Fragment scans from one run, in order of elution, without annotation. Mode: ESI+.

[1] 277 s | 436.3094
#mass/charge	norm. int.
436.3096	100
419.3785	1
419.3118	12
419.1634	30
394.2981	20
392.2703	1
391.2781	3
376.2867	53
374.2724	10
275.1662	2
149.0224	9
127.1474	2
98.9728	1
71.0868	2

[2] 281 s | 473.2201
#mass/charge	norm. int.
473.2213	39
417.1587	100
387.1476	1
361.0956	11
335.1757	2
305.0329	5
229.0014	4
210.9913	3
165.0301	4
159.0197	1
147.1160	4
147.0196	11
117.0095	1

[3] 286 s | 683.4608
#mass/charge	norm. int.
662.7949	2
643.2855	7
623.3151	100
622.3083	38
621.3076	9
567.2460	13
566.2517	5
565.2415	2
511.1899	14
510.1901	11
509.1840	4
454.1328	3
454.1121	2
335.1780	3

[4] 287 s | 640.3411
#mass/charge	norm. int.
640.3405	15
623.3125	100
622.3109	9
567.2519	25
566.2493	8
511.1898	27
510.1874	16
509.1829	3
455.1278	6
454.1243	5
337.1827	3
336.1800	4
280.1177	3
223.0519	3

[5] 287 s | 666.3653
#mass/charge	norm. int.
666.3658	100
621.3080	99
565.2452	8
509.1826	12
453.1239	3
433.1530	2
335.1756	2
279.1147	1
271.2062	1
223.0519	1

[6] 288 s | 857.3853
#mass/charge	norm. int.
857.3818	52
737.2568	2
737.2268	3
237.0832	100
195.0351	19
152.9922	1
116.9668	3

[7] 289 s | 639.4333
#mass/charge	norm. int.
622.3094	100
621.3085	8
566.2483	41
565.2465	11
510.1858	32
509.1831	21
454.1252	12
453.1216	9
336.1808	11
335.1770	9
280.1177	7
279.1146	8
272.2091	7
223.0519	7

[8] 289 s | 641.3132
#mass/charge	norm. int.
624.3177	100
623.3144	9
622.3095	2
568.2540	13
567.2521	5
512.1909	14
511.1882	10
510.1873	4
456.1305	2
455.1261	3
454.1244	2
337.1826	2
336.1798	2
223.0512	2

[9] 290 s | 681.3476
#mass/charge	norm. int.
622.3105	2
621.3091	100
565.2457	21
509.1838	29
453.1217	5
335.1766	5
279.1165	3
271.2055	3
223.0544	2
215.1428	1
59.0632	3

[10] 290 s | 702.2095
#mass/charge	norm. int.
702.2109	100
667.1764	11
644.2909	14
643.2873	9
445.1195	48
429.0876	42
371.1008	62
359.0269	6
355.0698	70
341.0177	26
297.0833	10
281.0490	17
266.9987	9
223.0635	16

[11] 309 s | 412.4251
#mass/charge	norm. int.
412.4261	78
395.3859	19
395.3511	5
395.2659	32
377.3073	8
367.3684	5
354.3766	7
352.0370	18
293.0023	14
250.9936	7
232.9802	10
149.0251	5
100.1119	9
59.0631	100

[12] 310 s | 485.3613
#mass/charge	norm. int.
468.3763	76
468.3137	38
365.2619	100

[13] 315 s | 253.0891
#mass/charge	norm. int.
253.0889	8
195.0355	100
152.9885	3
134.9779	5
116.9679	60
114.9515	2
88.9374	2
59.0622	41

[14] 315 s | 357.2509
#mass/charge	norm. int.
357.2500	100
348.2404	32
340.3540	97
340.3195	7
264.2601	3
253.1468	14
222.0204	8
180.9564	2
162.9445	23
118.9202	8
59.0616	4

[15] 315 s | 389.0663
#mass/charge	norm. int.
389.0636	9
371.0529	26
329.0142	2
195.0357	100
152.9904	2
134.9788	3
116.9679	22

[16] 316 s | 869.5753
#mass/charge	norm. int.
869.5682	24
833.4370	3
749.4511	2
697.5273	4
681.5574	1
675.5397	100
657.5397	2
184.0719	16

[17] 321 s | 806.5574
#mass/charge	norm. int.
806.5574	100
760.5665	1
748.5569	1
724.5724	1
724.5439	2
723.5424	1
706.4748	2
690.4874	1
690.4524	1
661.4669	17
650.4351	1
541.4885	1
282.1093	1
184.0726	17

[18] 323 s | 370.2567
#mass/charge	norm. int.
370.2570	100
361.2515	16
353.3461	4
353.3258	3
294.2112	3
262.2515	12
242.1327	2
240.0292	2
222.0190	2
184.0725	2
180.9552	4
162.9467	14
118.9218	2
86.0963	3

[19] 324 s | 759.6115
#mass/charge	norm. int.
701.5587	100
683.5491	1
184.0731	23

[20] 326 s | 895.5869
#mass/charge	norm. int.
895.5856	21
701.5568	100
184.0731	17

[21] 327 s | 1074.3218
#mass/charge	norm. int.
1074.3164	82
724.5414	46
723.5418	100
665.4730	8
664.5049	1
664.4677	15
541.4738	1
540.4873	6
540.4542	3

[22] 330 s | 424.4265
#mass/charge	norm. int.
424.4308	61
407.3469	8
407.3316	11
389.2634	3
364.2614	3
239.1473	10
232.1757	2
230.2398	3
169.1986	2
151.0952	3
149.0225	4
101.0613	2
59.0865	3
59.0622	100

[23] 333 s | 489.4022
#mass/charge	norm. int.
489.4031	100
472.2989	3
454.3555	1
431.3468	3
400.9822	3
392.3628	3
360.2090	1
328.2579	7
327.2603	3
253.0874	2
237.0816	7
195.0363	10
167.0700	2
59.0626	17

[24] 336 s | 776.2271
#mass/charge	norm. int.
776.2316	100
741.1973	14
519.1391	6
503.1081	13
445.1213	19
429.0889	19
371.1021	36
355.0702	35
341.0185	10
297.0828	5
281.0523	12
266.9976	4
223.0645	4
184.0737	7

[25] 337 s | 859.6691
#mass/charge	norm. int.
859.6622	100
841.6781	1
801.5089	1
799.5305	5
797.4765	1
727.5276	1
723.5512	1
711.5350	1
625.5210	1
469.3489	1
413.2657	1
195.0343	1
184.0732	10
59.0631	2

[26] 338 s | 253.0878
#mass/charge	norm. int.
253.0910	14
195.0355	100
152.9890	2
134.9787	4
116.9674	62
114.9526	2
88.9364	2
59.0629	37

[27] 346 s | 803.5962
#mass/charge	norm. int.
800.9769	1
786.5299	29
730.4678	3
221.1803	18
220.1776	79
219.1744	100
204.1459	1
203.1427	2

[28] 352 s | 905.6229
#mass/charge	norm. int.
888.5642	18
628.5382	100
627.5344	17
342.3089	2
341.3043	3

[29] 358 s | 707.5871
#mass/charge	norm. int.
707.5802	100
689.5477	1
188.0835	1
187.0811	3
186.0775	11
185.0759	9
184.0729	15

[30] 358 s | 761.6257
#mass/charge	norm. int.
761.6205	15
703.5721	100
685.5599	1
184.0722	24

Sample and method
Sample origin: Homo sapiens
Material: serum
Treatment: before aromatase inhibitor therapy
Clinical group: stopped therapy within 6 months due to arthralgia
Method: positive mode
Time: baseline
Study: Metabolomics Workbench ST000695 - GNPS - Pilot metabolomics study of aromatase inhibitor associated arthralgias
